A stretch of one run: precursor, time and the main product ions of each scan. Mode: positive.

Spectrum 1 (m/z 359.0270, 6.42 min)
tall	73.046, 91.056, 344.976, 359.027
medium	230.984, 276.990, 324.985, 342.996
short	248.995, 295.000

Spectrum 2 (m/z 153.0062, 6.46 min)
tall	56.964, 84.959, 88.952
medium	70.980, 102.969
short	60.957, 88.990, 106.962, 107.000

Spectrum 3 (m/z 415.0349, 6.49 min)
tall	73.046, 91.056, 344.975
medium	415.035
short	326.965

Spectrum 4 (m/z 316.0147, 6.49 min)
tall	178.017, 180.032, 206.011, 224.022, 287.984
medium	196.027, 198.043, 208.027, 242.033, 305.994

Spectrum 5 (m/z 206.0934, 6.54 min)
tall	119.068, 147.062, 189.073
medium	118.064, 133.083, 145.083, 146.059, 160.094, 171.062
short	144.076

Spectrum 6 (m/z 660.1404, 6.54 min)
tall	261.054, 376.095
medium	243.044, 279.064
short	92.062, 168.897, 217.064, 235.073, 367.772, 447.136

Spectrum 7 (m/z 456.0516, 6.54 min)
tall	261.053, 279.064
medium	217.063, 243.044, 376.095
short	206.012, 224.021, 235.074

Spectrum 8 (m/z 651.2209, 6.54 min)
tall	261.053, 279.064, 447.132
medium	217.064, 430.105
short	188.069, 243.043, 316.059, 402.111

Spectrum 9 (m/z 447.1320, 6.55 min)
tall	261.053, 262.056, 279.064, 280.067
medium	217.063, 218.066, 243.043, 403.114
short	235.074, 244.046

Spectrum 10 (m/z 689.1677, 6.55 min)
tall	374.032, 392.042, 503.089, 689.166
medium	244.975, 262.985, 317.011, 335.021, 356.022, 390.027

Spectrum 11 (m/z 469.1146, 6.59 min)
tall	283.035, 339.049, 469.113
short	301.046, 340.057, 357.058

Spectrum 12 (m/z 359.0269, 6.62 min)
tall	73.046, 91.057, 344.976, 359.027
medium	324.986, 342.996
short	341.018

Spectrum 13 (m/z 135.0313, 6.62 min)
tall	56.964, 84.959
medium	102.969
short	70.980, 88.990, 107.000

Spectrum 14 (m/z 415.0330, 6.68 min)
tall	73.046, 91.056, 344.974
medium	415.034
short	326.966

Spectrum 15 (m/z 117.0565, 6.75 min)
tall	56.964, 84.959
medium	102.969, 117.056
short	90.046

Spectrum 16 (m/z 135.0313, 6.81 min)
tall	56.964, 84.959
medium	102.969
short	70.980, 88.990, 107.000

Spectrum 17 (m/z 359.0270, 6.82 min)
tall	73.046, 91.056, 344.975, 359.027
medium	324.986, 342.996
short	61.010, 326.965, 341.019

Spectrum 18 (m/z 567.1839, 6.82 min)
tall	176.080, 177.083, 390.149, 391.152, 567.182
medium	148.049
short	107.966, 389.154

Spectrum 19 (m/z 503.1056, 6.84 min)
tall	91.057, 149.044, 167.055, 299.060
medium	73.046, 239.094, 281.050, 344.974, 359.026, 415.034

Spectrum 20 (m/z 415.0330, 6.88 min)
tall	73.046, 91.056, 344.975
medium	415.034
short	313.203, 326.966

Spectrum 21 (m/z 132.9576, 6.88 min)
tall	68.982, 86.992, 105.002
medium	119.018, 123.013
short	56.942, 72.936, 91.023, 104.907, 105.069

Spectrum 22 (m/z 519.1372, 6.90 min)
tall	167.054, 299.060
medium	73.046, 91.056, 149.044, 239.093, 281.051, 344.974
short	359.027, 415.035

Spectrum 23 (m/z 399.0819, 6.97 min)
tall	255.039, 273.049
medium	237.028, 399.082
short	56.964, 355.093, 373.103

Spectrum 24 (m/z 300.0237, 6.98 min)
tall	255.038, 273.049, 284.030
medium	56.964, 57.069, 101.949, 267.998, 282.051, 283.996, 300.024

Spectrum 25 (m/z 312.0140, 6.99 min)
tall	226.031, 256.995, 269.073
medium	70.064, 237.101, 238.986, 243.057, 254.008, 297.997
short	295.087

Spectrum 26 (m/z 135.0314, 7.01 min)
tall	56.964, 84.959
medium	102.969
short	70.980, 88.990, 107.000

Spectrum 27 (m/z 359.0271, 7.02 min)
tall	73.046, 91.056, 344.975, 359.027
medium	324.985, 342.996
short	57.069, 61.010, 341.018

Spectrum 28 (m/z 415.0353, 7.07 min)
tall	73.046, 91.056, 344.975
medium	415.035
short	107.966, 313.204, 326.965

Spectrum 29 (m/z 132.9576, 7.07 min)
tall	68.982, 86.992, 105.002
medium	119.018, 123.013
short	56.942, 72.936, 91.023, 104.907, 105.069

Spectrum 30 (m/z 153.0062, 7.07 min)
tall	56.964, 84.959, 88.952
medium	60.957, 70.980, 102.969
short	88.990, 106.962, 107.000

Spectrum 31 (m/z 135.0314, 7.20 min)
tall	56.964, 84.959
medium	102.969
short	70.980, 88.990, 107.000

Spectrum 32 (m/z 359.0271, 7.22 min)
tall	73.046, 91.057, 344.976, 359.027
medium	324.985, 342.996
short	326.966, 341.018

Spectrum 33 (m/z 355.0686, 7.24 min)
tall	73.046, 91.057, 286.009
medium	74.046, 92.056, 107.966, 269.977, 285.008
short	92.061, 266.999

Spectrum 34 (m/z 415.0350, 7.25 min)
tall	73.046, 91.056, 344.975
medium	415.034
short	326.965

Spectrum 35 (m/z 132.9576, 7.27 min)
tall	68.982, 86.992, 105.002
medium	119.018, 123.013
short	56.942, 72.936, 91.023, 104.907, 105.069

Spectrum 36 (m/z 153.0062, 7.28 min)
tall	56.964, 84.959, 88.952
medium	60.957, 70.980, 88.990, 102.969
short	106.962, 107.000

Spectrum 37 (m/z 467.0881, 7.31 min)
tall	285.067, 353.130, 371.141, 373.047, 391.057, 415.130
medium	303.078, 329.057, 347.068, 397.120

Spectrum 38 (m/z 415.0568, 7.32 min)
tall	73.046, 91.056, 344.975
medium	313.062, 335.100
short	244.999, 288.989, 326.966, 331.072, 401.041

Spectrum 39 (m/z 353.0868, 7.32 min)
tall	251.092, 269.102, 339.071
medium	239.092
short	165.019, 183.030, 227.019, 229.034, 233.082, 295.082

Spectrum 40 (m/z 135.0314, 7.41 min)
tall	56.965, 84.959
medium	102.970
short	70.980, 88.990, 107.001

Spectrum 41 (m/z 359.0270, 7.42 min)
tall	73.046, 91.056, 344.976, 359.027
medium	324.986, 342.995
short	313.202, 326.966, 341.019

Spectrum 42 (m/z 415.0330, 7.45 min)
tall	73.046, 91.056, 344.975
medium	415.035
short	107.966, 326.965

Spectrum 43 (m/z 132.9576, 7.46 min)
tall	68.982, 86.992, 105.002
medium	119.018, 123.013
short	56.942, 91.023, 104.907, 105.069

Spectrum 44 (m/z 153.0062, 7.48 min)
tall	56.964, 84.959, 88.952
medium	60.957, 70.980, 88.990, 102.969
short	79.053, 106.962, 107.000

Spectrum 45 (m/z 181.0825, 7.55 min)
tall	84.959
medium	102.969, 124.050, 149.022
short	56.964, 163.038

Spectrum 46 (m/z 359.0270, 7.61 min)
tall	73.046, 91.057, 344.976, 359.027
medium	324.986, 342.997
short	61.010, 107.052, 326.965, 341.017

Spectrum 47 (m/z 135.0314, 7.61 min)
tall	56.964, 84.959
medium	102.969
short	70.980, 88.990, 107.000

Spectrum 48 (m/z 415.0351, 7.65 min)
tall	73.046, 91.056, 344.975
medium	415.035
short	107.966, 326.966

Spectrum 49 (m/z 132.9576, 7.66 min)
tall	68.982, 86.992, 105.002
medium	119.018, 123.013
short	56.942, 72.936, 91.023, 104.907, 105.069

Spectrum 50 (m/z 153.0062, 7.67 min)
tall	56.964, 84.959, 88.952
medium	60.957, 70.980, 88.990, 102.969
short	106.962, 107.000

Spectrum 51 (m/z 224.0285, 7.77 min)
tall	56.964, 192.032, 210.043
medium	224.028

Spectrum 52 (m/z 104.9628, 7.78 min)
tall	95.048
medium	51.023, 77.038

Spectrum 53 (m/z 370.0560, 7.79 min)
tall	258.004, 276.014
medium	298.071
short	96.956, 212.056, 214.013, 227.020, 232.025, 316.082, 370.057

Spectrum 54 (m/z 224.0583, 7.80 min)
tall	56.964, 192.032, 210.043

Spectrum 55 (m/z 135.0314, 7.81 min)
tall	56.964, 84.959
medium	102.969
short	70.980, 88.990, 107.000

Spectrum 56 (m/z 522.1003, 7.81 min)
tall	175.033, 258.004, 370.056, 522.101
medium	224.029, 276.015, 300.061, 301.060, 388.066, 410.049

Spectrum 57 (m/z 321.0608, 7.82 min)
tall	251.092, 269.102
medium	98.983, 239.092
short	107.084, 129.023, 182.037, 238.198

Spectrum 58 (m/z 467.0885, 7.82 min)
tall	285.068, 303.078, 353.130, 371.141, 373.047, 391.057, 415.130
medium	267.058, 301.062, 433.140

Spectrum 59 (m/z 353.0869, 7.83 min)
tall	251.092, 269.102
medium	339.071
short	227.020, 233.083, 239.092, 303.076

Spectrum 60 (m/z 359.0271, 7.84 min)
tall	73.046, 91.056, 344.976, 359.027
medium	324.987, 342.996
short	75.025, 313.205, 326.966, 341.018

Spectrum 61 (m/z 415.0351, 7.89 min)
tall	73.046, 91.056, 344.975
medium	415.035
short	313.203, 326.965

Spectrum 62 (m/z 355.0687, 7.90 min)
tall	73.046, 91.057, 286.008
medium	74.046, 92.056, 269.977, 285.008
short	74.050, 107.966, 268.977

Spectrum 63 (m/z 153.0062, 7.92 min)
tall	56.964, 70.980, 84.959, 88.952
medium	60.957, 88.990, 102.969
short	79.054, 106.962, 107.000

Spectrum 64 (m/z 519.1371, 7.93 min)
tall	167.055, 299.060
medium	73.046, 91.057, 149.044, 281.051, 344.975, 359.027
short	239.094, 415.035

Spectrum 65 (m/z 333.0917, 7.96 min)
tall	202.071, 219.097, 220.081, 261.108, 279.118
medium	237.107, 238.092, 243.097
short	144.080, 289.103

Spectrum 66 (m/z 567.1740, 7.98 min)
tall	259.074, 277.085
medium	344.127
short	160.027, 206.048, 260.058, 395.127, 479.196, 567.174

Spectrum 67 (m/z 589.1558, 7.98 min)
tall	299.066, 325.045, 343.056, 589.156
medium	258.039, 309.080
short	250.993, 272.019, 453.103, 545.162

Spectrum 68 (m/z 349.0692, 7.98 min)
tall	97.991, 260.077, 274.039, 278.087
medium	171.992, 174.008, 220.081, 249.043, 276.054, 279.117

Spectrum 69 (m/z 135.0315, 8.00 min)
tall	56.964, 84.959
medium	70.980, 102.969
short	88.990, 107.000

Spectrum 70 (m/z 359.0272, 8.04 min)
tall	73.046, 91.057, 344.976, 359.027
medium	324.986, 341.018, 342.996
short	57.070, 313.203, 326.964

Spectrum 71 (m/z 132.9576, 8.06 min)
tall	68.982, 86.992, 105.002
medium	119.018, 123.013
short	56.942, 72.936, 91.023, 104.907, 105.069

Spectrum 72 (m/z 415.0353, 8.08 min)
tall	73.046, 91.056, 344.975
medium	415.035
short	107.966, 313.202, 326.966

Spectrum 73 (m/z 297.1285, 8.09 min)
tall	283.029, 285.045
medium	84.959, 266.998, 273.128, 283.113
short	73.046, 91.057, 179.117, 255.116

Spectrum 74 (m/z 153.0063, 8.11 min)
tall	56.964, 70.980, 84.959, 88.952
medium	60.957, 88.990, 102.969
short	79.054, 106.962, 107.000

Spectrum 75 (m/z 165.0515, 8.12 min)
tall	56.942, 68.982, 86.992, 105.002, 119.018
medium	72.936, 90.947, 104.962, 132.902, 137.029

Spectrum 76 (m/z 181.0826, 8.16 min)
tall	84.959
medium	102.970, 149.023
short	56.964, 124.050, 163.038

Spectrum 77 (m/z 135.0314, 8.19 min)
tall	56.964, 84.959
medium	70.980, 102.969
short	88.990, 107.000

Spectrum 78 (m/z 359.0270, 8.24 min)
tall	73.046, 91.057, 344.976, 359.027
medium	324.985, 342.996
short	57.069, 313.205, 326.968, 341.017

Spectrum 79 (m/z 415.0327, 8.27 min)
tall	73.046, 91.056, 344.975
medium	415.035
short	107.966, 326.965

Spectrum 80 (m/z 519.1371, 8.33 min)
tall	167.054, 299.060
medium	73.046, 91.056, 149.044, 281.050, 283.029, 344.975
short	359.027, 415.034

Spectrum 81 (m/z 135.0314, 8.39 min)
tall	56.964, 84.959
medium	70.980, 102.969
short	88.990, 107.000

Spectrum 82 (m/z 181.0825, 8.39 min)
tall	84.959
medium	102.969, 149.022
short	56.964, 124.050, 163.038

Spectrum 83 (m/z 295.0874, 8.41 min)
tall	271.087
medium	253.077, 281.072
short	285.103

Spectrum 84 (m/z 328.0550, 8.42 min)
tall	101.949, 119.959
medium	137.970, 314.039
short	155.980, 282.074

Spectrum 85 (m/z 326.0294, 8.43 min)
tall	194.079, 268.025, 271.011
medium	109.062, 193.071, 253.001, 267.016, 285.027
short	137.057, 194.058

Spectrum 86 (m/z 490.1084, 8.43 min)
tall	101.949, 314.039, 332.049
medium	119.959, 137.970
short	73.046, 221.018, 296.030, 419.994

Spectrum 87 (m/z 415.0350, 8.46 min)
tall	73.046, 91.056, 344.975
medium	415.034
short	107.966, 313.203, 326.966

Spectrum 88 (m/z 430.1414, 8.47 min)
tall	73.046, 91.057, 167.054, 360.027
medium	92.056, 98.983, 149.044, 168.055, 343.996, 359.027

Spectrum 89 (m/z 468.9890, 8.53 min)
tall	266.960, 284.970, 375.017, 393.025
medium	248.950, 357.007, 454.973
short	311.055, 365.923, 383.932

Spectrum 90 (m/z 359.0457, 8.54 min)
tall	73.046, 91.056, 181.016, 199.027, 262.989, 344.976
medium	244.978, 280.999, 324.986, 342.996

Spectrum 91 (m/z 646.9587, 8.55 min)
tall	232.984, 233.987
medium	153.028
short	154.031, 567.996

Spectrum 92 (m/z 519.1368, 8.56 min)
tall	167.054, 299.060
medium	73.046, 91.056, 149.044, 281.050, 344.974
short	239.093, 359.026, 415.035

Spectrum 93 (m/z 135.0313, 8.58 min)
tall	56.964, 84.959
medium	70.980, 102.969
short	88.990, 107.000

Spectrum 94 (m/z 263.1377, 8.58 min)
tall	70.064, 71.068
medium	84.959

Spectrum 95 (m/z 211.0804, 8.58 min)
tall	183.049
medium	168.026, 201.060
short	165.039, 197.065, 201.042

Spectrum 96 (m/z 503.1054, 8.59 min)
tall	73.046, 91.057, 149.044, 167.054, 299.060, 300.061, 345.975
medium	168.055, 232.984, 344.974

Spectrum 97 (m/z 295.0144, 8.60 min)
tall	283.029, 285.045
medium	84.959, 266.998
short	57.069, 73.046, 91.056, 265.018, 267.031

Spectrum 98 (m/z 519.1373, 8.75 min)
tall	91.057, 167.054, 299.060, 300.061
medium	73.046, 107.966, 149.044, 168.055, 344.975, 345.974

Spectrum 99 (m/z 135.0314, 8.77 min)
tall	56.964, 84.959
medium	70.980, 102.969
short	88.990, 107.000

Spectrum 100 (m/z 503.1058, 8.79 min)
tall	73.046, 91.057, 149.044, 167.054, 299.060, 300.061, 345.975
medium	107.966, 168.055, 344.975

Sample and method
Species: Homo sapiens
Mass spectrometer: Orbitrap Fusion Lumos
Extract: cold ethanol protein precipitation
Method: C18 HSS T3, positive mode
Material: plasma (NIST SRM 1950)
Dataset: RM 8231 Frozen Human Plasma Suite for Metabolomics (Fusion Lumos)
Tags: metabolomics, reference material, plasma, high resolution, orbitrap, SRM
